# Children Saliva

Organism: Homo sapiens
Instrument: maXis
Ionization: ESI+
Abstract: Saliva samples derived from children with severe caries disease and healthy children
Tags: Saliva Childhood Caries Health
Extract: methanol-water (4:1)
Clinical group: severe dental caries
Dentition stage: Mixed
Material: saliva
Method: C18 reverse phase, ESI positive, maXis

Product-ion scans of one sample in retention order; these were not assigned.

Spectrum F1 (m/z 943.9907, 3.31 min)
944.003/999
638.364/176
885.031/145
610.972/143
696.517/127
620.978/112
930.387/102
840.116/96
617.755/84
717.838/74
922.596/74
459.861/72
615.971/67
900.968/53
508.227/39
599.319/39

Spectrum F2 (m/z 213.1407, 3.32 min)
213.141/999
127.031/141
195.129/93
172.952/49
122.108/49
145.041/44
190.992/44
197.092/43
95.011/42
113.964/39
179.100/39
111.032/37
131.918/33
152.937/30
131.973/27
143.991/12

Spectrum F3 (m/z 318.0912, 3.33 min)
216.048/999
258.065/645
246.058/462
262.071/253
159.019/151
109.103/150
301.137/144
259.065/140
114.067/131
113.962/128
314.135/125
208.096/122
244.059/119
264.068/117
190.092/112
246.089/112
167.016/111
217.055/109

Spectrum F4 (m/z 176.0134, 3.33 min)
158.003/999
133.927/465
153.045/227
176.012/161
117.980/153
160.147/126
128.947/109
116.976/85

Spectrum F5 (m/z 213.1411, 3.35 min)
213.142/999
195.131/164
197.116/93
129.045/63
113.033/55
180.101/55
179.105/54
152.900/54
141.047/53
196.164/53
153.948/41
172.958/41
163.009/39
197.179/37
151.000/35
101.016/12

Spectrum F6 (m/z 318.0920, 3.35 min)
246.058/999
216.045/705
258.061/658
247.063/214
275.092/185
178.091/151
233.965/147
123.114/146
187.021/146
218.049/145
151.097/141
240.127/137
103.047/128
272.858/126
287.158/124
318.091/121
228.047/120
163.071/115

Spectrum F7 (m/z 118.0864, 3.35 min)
118.085/999
107.518/167

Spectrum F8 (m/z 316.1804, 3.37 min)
163.073/999
239.126/721
209.116/173
207.101/159
164.072/121
216.054/80
177.090/57
240.128/54
246.051/48
284.158/45
262.146/42
242.133/41
314.077/39
84.091/38
313.112/37
187.018/36
275.044/36
239.188/31

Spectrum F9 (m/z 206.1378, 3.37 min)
206.141/999
181.968/206
102.056/179
165.079/177
186.130/161
188.125/49

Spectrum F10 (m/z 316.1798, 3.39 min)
163.072/999
239.125/919
164.074/228
177.091/129
240.127/104
209.115/87
255.234/82
246.106/75
207.098/66
149.056/64
243.184/64
274.147/64
208.090/63
283.148/61
255.913/59
276.006/58
235.121/56
152.015/55

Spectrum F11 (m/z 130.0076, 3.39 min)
130.010/999
86.021/509
122.962/386
88.952/361
113.964/336
111.971/312
99.949/302
116.941/222

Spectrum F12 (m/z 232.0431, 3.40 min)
167.016/999
212.032/179
131.053/161
220.083/141
121.062/132
168.949/130
214.036/128
154.987/119
187.962/108
186.100/103
229.010/102
208.972/94
208.994/92
230.046/92
115.957/88
132.060/88

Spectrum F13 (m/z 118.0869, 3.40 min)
118.088/999
107.020/191
100.085/156

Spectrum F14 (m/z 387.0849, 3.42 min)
387.084/999
220.100/110
178.074/87
198.067/84
322.079/76
172.956/74
321.032/69
166.142/66
182.030/61
347.098/60
187.019/59
212.035/59
151.145/58
285.005/57
309.145/55
193.102/54
203.140/54
223.088/53

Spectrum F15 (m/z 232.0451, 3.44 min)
167.016/999
230.049/863
186.115/366
103.055/271
75.042/242
161.110/187
148.074/182
230.184/170
104.062/150
168.023/148
217.145/141
223.032/138
131.059/114

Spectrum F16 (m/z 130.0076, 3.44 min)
88.981/999
95.047/847
102.012/799
113.962/743
78.996/657
120.023/542

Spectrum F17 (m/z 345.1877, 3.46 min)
177.088/999
163.074/467
207.097/342
239.127/317
269.141/304
208.098/241
253.144/199
298.055/197
301.157/161
283.144/154
345.192/120
281.074/111
189.106/105
256.041/105
181.122/102
270.133/99
283.262/97
303.031/94

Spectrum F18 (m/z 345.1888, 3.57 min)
100.075/999
163.074/945
239.120/549
207.101/513
286.091/483
168.913/337
192.959/325
204.119/313
232.165/310
163.040/298
176.928/289
285.109/280
193.083/277
98.988/274
325.204/250
95.048/247
282.245/244
269.148/242

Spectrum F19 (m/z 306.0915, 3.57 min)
246.059/999
167.013/513
113.056/293
121.013/288
226.054/214
285.097/202
264.065/183
265.070/181
244.054/179
287.079/177
178.035/173
145.121/159
259.178/157
247.067/146
205.107/144
255.032/138
155.022/130
193.126/128

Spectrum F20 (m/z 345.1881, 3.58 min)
100.076/999
207.104/571
286.090/436
327.130/309
177.087/250
204.104/194
283.153/159
302.996/157
187.021/155
101.080/153
284.195/151
163.070/147
169.126/147
188.026/139
223.128/139
299.238/137
326.244/137
100.110/131

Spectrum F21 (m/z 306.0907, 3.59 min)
246.057/999
291.181/877
111.118/666
156.007/318
285.093/311
107.073/307
113.066/292
117.052/292
121.019/278
137.013/274
168.999/252
290.278/237
281.919/218
167.011/215
290.297/207
243.103/200
281.038/200
145.069/189

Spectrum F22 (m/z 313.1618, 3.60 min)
313.163/999
241.143/130
177.088/70
295.229/56
183.005/45
174.892/44
279.165/42
99.116/41
253.262/41
201.095/38
277.107/38
186.126/37
229.164/37
123.100/35
311.256/34
266.083/32
243.170/31
199.118/29

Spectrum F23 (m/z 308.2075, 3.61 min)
113.061/999
291.179/748
292.180/220
122.090/121
219.162/121
103.082/115
139.001/88
175.095/83
251.163/80
223.093/73
249.181/70
279.084/64
285.846/63
297.081/60
171.013/58
282.817/52
265.174/50
290.087/50

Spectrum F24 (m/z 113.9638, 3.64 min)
113.964/999
114.092/665
114.049/175
112.970/118
113.066/49

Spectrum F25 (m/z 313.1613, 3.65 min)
313.162/999
85.101/121
242.141/108
155.182/99
241.141/96
125.101/91
181.123/76
266.907/70
289.064/70
311.291/69
253.024/61
211.138/60
188.970/59
197.220/56
311.257/56
181.030/54
169.193/53
217.834/52

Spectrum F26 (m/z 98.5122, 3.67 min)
98.512/999
89.508/148
78.577/70
79.292/32

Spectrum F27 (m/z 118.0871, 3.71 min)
118.086/999
96.962/223

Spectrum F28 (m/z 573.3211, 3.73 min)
177.087/999
283.151/945
315.179/580
207.097/550
195.103/215
284.159/199
541.301/179
542.289/160
532.488/143
316.190/133
239.136/130
159.079/127
307.844/111
300.942/109
475.229/96
316.223/93
381.203/89
208.091/88

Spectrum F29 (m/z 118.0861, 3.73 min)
118.087/999
117.050/187

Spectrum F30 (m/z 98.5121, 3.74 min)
87.004/999
90.007/653
77.995/599

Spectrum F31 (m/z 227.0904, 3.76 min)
227.092/999
186.954/653
209.164/353
146.962/298
210.982/228
145.932/217
96.956/203
145.961/203
161.965/190
143.950/179
210.155/176
151.111/172
106.078/165
130.080/165
169.087/165
163.118/163
210.110/160
204.943/158

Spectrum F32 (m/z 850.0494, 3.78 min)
808.007/999
809.009/471
850.044/445
563.971/234
675.981/147
635.990/126
846.737/121
247.922/108
586.459/108
412.946/103
268.922/99
583.966/91
543.968/80
787.997/80
290.931/77
340.945/77
677.007/77
389.989/71

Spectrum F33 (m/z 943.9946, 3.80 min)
943.994/999
644.871/254
899.818/173
513.068/164
754.238/146
805.879/135
526.270/133
562.897/130
532.046/128
736.857/126
932.919/112
760.904/108
781.981/88
922.028/74
657.939/63
726.688/54
869.571/38

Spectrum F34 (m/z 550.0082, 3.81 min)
526.997/999
115.962/330
538.501/281
527.496/264
538.995/183
299.257/138
207.090/116
173.079/110
157.080/108
503.821/105
157.986/96
509.501/96
306.934/93
349.158/88
274.893/86
530.999/86
113.968/85
277.155/83

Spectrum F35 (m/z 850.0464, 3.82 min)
808.006/999
850.047/427
809.003/169
675.980/99
386.730/94
655.942/91
552.955/85
771.424/82
543.961/75
545.297/74
319.939/72
806.919/67
676.993/66
368.977/64
195.075/62
325.275/60
456.021/60
482.974/60

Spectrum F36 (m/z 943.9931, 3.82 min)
943.999/999
892.508/122
889.964/121
427.058/107
206.138/98
510.912/90
527.190/90
549.642/87
862.361/86
348.057/82
491.252/72
594.325/72
608.080/72
464.785/71
922.014/70
886.576/68
607.039/63
716.859/62

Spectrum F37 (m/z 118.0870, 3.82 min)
118.087/999
118.120/123

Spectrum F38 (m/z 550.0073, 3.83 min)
526.992/999
527.494/198
115.958/174
525.999/149
550.013/139
538.505/110
244.929/95
263.991/90
167.945/84
508.999/80
539.007/76
166.948/74
318.938/72
539.490/71
343.169/71
518.487/67
210.918/66
341.938/65

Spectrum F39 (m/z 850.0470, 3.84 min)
807.998/999
850.052/556
809.015/302
583.980/174
248.045/122
227.928/119
327.912/116
823.735/115
513.888/108
324.148/106
449.079/97
339.942/93
297.957/92
672.427/92
359.924/88
319.930/80
807.899/78
440.005/77

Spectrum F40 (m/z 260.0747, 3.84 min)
260.078/999
258.082/612
166.043/441
184.046/441
238.007/264
182.985/258
242.070/258
204.048/237
167.017/234
175.148/228
139.108/219
199.068/219
121.069/216
235.148/204
191.055/201
131.062/177
185.022/177
161.983/165

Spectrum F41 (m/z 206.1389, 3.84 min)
206.136/999
188.121/156
102.052/143
170.116/131
156.051/119
95.048/118
103.078/115
147.046/98
142.962/87
177.088/87

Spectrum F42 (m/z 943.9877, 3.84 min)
943.991/999
933.746/182
670.883/137
605.948/126
441.759/109
567.588/107
517.258/102
734.321/102
562.245/98
732.875/96
881.874/91
359.162/83
519.907/83
702.102/83
646.987/80
593.014/78
645.032/76
338.160/67

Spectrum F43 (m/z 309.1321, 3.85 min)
309.131/999
103.076/237
269.293/228
239.124/176
219.095/152
249.248/150
144.991/147
153.008/147
246.867/147
107.070/143
226.052/141
289.291/139
223.136/127
141.958/121
177.087/121
167.037/119
171.017/107
221.114/101

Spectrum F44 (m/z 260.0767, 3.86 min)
167.017/999
258.080/864
240.070/631
184.042/461
176.108/375
177.164/234
240.094/203
212.957/201
136.077/199
168.017/199
131.055/185
166.032/169
120.077/157
157.069/145
236.938/139
240.924/131
238.054/103
168.039/97

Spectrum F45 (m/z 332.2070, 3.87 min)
332.208/999
113.055/404
109.095/354
151.148/346
260.006/337
330.248/337
307.223/304
225.942/296
152.005/291
286.190/291
165.084/279
169.029/279
283.035/275
114.103/270
253.108/250
172.039/241
269.210/216
235.211/171

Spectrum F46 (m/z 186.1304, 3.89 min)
163.114/999
186.130/420
164.117/217
127.094/163
126.964/141
145.103/136
99.063/121
117.995/104
115.965/78
145.922/70
162.973/70
181.129/70
163.940/68
99.044/66
143.957/64
103.058/63
150.133/63
181.950/56

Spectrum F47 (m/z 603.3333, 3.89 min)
207.099/999
283.153/837
177.088/563
315.182/548
301.156/373
257.130/354
540.284/287
284.153/268
571.316/253
269.139/192
316.197/190
413.214/190
195.100/188
253.137/167
287.142/158
353.162/152
84.084/150
239.121/143

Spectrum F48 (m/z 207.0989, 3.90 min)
177.089/999
207.097/291
178.091/164
188.129/112
125.986/105
151.148/104
153.995/96
174.027/85
124.065/60
170.115/53
180.975/52
145.929/35

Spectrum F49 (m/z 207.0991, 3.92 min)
177.089/999
207.099/342
188.125/219
170.111/120
189.044/100
150.051/93
177.041/84
102.057/74
178.088/69
165.941/61

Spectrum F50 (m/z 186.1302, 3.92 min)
163.114/999
186.131/435
127.094/279
164.112/117
163.939/107
181.955/85
163.989/79
181.117/77
124.096/75
174.952/71
143.958/67
175.960/67
147.084/66
158.125/61
111.063/59
103.052/57
89.049/55
161.967/54

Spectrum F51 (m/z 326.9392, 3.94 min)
303.919/999
259.932/546
305.920/496
131.930/487
241.922/390
326.943/217
285.914/209
277.950/144
261.935/138
287.904/117
303.956/116
220.909/109
133.925/106
142.168/104
303.065/102
323.933/102
172.085/93
305.958/82

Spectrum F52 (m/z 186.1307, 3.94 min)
163.115/999
186.131/680
127.094/486
145.105/353
164.118/274
172.955/170
119.967/158
164.089/152
151.028/148
163.941/148
127.978/147
85.100/141
100.935/127
99.975/123
162.031/118
130.077/105
181.126/94
161.970/71

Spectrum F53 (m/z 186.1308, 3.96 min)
163.115/999
186.131/828
127.093/292
145.103/204
163.178/134
181.126/120
163.938/112
97.029/99
105.938/99
161.970/93
163.061/88
164.120/87
145.938/84
169.979/84
117.978/81
163.145/80
158.120/76
135.084/69

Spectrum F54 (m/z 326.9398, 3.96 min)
303.921/999
305.914/455
261.945/253
241.924/251
309.107/207
174.956/205
285.912/191
283.916/187
256.238/179
326.943/166
305.098/165
220.894/162
296.086/160
325.269/160
242.056/159
298.141/159
269.169/156
209.879/155

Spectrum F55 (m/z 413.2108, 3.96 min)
413.208/999
234.943/145
195.969/143
349.858/118
395.159/118
154.030/101
324.227/92
397.272/85
349.958/81
252.898/77
391.775/77
379.127/66
196.013/56
337.859/45

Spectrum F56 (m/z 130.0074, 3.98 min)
130.010/999
90.005/692
104.002/528
88.982/261
104.846/97

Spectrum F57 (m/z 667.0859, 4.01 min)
622.028/999
623.049/161
375.988/119
416.958/110
212.070/103
290.920/103
476.458/92
590.846/84
454.333/81
538.877/81
603.752/73
284.882/71
268.985/69
214.981/65
413.175/63
437.084/61
634.245/61
462.942/60

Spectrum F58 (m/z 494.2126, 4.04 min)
494.212/999
120.078/468
172.096/87
132.091/72
188.148/68
227.133/66
383.167/62
193.192/57
291.189/56
404.960/56
261.034/55
226.105/53
284.949/53
465.843/51
491.262/47
144.103/45
471.360/43
303.130/42

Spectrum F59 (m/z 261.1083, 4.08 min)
261.107/999
193.044/154
250.024/141
182.990/137
237.048/127
135.024/102
194.987/69
234.104/60
259.051/50

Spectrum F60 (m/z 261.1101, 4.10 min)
261.113/999
233.122/380
196.924/353
239.043/329
177.164/321
150.955/274
168.980/262
220.037/251
245.106/251
139.111/227
240.003/227
111.976/165

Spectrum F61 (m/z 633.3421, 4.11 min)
207.100/999
163.074/722
177.087/596
315.174/541
225.104/285
602.313/276
241.133/236
283.149/225
537.252/225
570.303/219
254.143/216
479.214/213
534.079/204
273.159/199
601.310/196
253.141/184
247.948/179
467.655/176

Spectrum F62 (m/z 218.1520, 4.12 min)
218.155/999
145.104/127
113.967/118
114.091/112
183.134/111
190.072/96

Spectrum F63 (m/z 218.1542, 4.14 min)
218.152/999
91.060/274
123.006/207
133.926/196
113.962/194
150.025/194
173.139/185
131.955/178
202.135/166
191.036/140
173.003/137
184.146/74
133.082/45

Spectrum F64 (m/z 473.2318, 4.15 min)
473.229/999
394.823/305
383.431/277
188.068/217
433.317/212
443.218/205
413.264/193
150.936/179
351.183/172
415.012/156
177.086/154
260.783/151
395.959/147
366.224/140
296.018/130
199.970/128
207.070/112
300.865/109

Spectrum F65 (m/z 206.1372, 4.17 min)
206.137/999
165.136/461
166.140/271
188.131/209
186.960/205
171.014/201
184.966/180
185.048/178
160.126/176
138.126/161
107.994/151
111.116/139
157.988/136
183.146/136
99.004/124
170.123/116

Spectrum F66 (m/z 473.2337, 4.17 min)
473.232/999
285.061/118
175.078/109
183.017/109
411.193/100
149.953/93
345.809/93
363.842/90
341.852/87
433.337/81
141.074/80
457.286/77
453.934/76
317.168/74
141.009/72
273.107/66
443.209/61
398.908/58

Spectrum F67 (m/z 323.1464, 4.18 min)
323.150/999
269.136/246
127.111/215
193.139/185
200.882/179
258.184/163
321.241/155
209.120/149
220.010/144
299.019/138
226.007/113
207.988/94
275.176/91
221.910/75
289.291/61
289.354/61

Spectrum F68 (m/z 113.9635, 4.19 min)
113.963/999
74.929/96

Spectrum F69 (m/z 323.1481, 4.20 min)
323.146/999
321.247/187
301.038/117
277.852/114
306.243/106
306.061/90
275.048/86
216.868/82
223.118/80
151.015/75
178.007/74
168.020/73
265.113/67
321.195/67
307.209/65
240.204/61
173.138/55
159.066/51

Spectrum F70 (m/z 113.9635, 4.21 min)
113.964/999
104.009/756
100.942/562

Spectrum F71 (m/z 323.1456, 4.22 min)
323.149/999
84.962/152
307.217/150
182.982/146
245.050/139
299.082/135
271.196/125
139.077/115
194.937/106
239.010/106
261.199/105
268.266/94
289.203/94
167.069/88
265.147/81
277.103/81
305.206/40
320.193/26

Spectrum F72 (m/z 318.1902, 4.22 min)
301.167/999
185.082/661
127.037/489
127.114/408
265.947/359
272.866/290
109.034/263
247.118/257
286.906/247
99.045/232
213.153/223
301.241/223
296.033/205
213.015/199
99.083/196
130.048/196
277.820/196
169.017/187

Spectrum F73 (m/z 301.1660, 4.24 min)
185.080/999
243.157/253
301.166/241
230.049/228
284.084/203
113.097/194
151.077/184
267.119/175
279.085/173
117.091/161
238.878/160
299.239/158
109.028/150
99.048/139
133.925/137
223.174/137
239.238/137
81.067/131

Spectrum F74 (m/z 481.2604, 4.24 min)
177.087/999
207.099/977
359.205/870
283.152/489
267.118/451
283.169/412
208.101/387
253.140/383
360.208/258
348.789/238
377.223/217
329.192/204
155.974/197
458.930/186
315.089/168
383.198/168
420.226/165
442.859/165
